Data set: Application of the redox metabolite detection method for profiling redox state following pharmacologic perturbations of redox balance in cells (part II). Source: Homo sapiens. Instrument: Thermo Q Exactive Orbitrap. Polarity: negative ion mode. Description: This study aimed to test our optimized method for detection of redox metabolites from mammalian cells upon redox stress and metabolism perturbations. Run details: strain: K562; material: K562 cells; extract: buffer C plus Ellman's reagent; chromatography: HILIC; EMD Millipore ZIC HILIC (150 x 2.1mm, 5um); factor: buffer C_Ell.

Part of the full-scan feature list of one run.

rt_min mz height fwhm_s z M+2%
3.06 165.078 1.0e5 13 - -
3.06 201.113 7.4e4 15 - -
3.06 130.017 7.4e4 17 - -
3.06 245.094 6.9e4 9 - -
3.06 315.079 6.1e4 19 - -
3.06 96.977 5.9e4 22 - -
3.10 415.008 1.8e5 14 - -
3.10 105.936 1.7e5 17 - -
3.10 130.931 1.2e5 22 - -
3.10 123.902 1.2e5 15 - -
3.10 143.916 1.2e5 17 - -
3.10 132.929 8.6e4 11 - -
3.10 222.993 6.3e4 9 - -
3.10 105.021 5.9e4 15 - -
3.10 492.877 5.9e4 9 - -
3.10 118.041 5.7e4 9 - -
3.12 508.893 6.4e4 9 - -
3.14 342.097 4.8e5 44 1 -
3.14 107.991 3.2e5 43 - -
3.14 107.934 9.3e4 15 - -
3.14 319.598 8.5e4 18 - -
3.14 391.005 6.2e4 10 - -
3.14 356.058 6.2e4 12 - -
3.14 254.698 5.5e4 9 - -
3.16 375.032 6.1e5 15 - -
3.16 599.022 1.5e5 14 1 8
3.17 176.021 8.7e5 15 2 -
3.17 117.056 4.9e5 26 - -
3.17 382.974 3.0e5 18 1 -
3.17 111.009 2.3e5 39 - -
3.17 198.990 1.8e5 17 - -
3.17 383.966 1.5e5 22 - -
3.17 729.091 1.4e5 9 1 -
3.17 130.087 8.9e4 22 - -
3.17 365.082 8.5e4 13 - -
3.17 521.993 7.5e4 15 - -
3.17 354.987 6.3e4 6 - -
3.17 130.051 5.7e4 11 - -
3.17 364.113 5.6e4 15 - -
3.17 234.158 5.4e4 10 - -
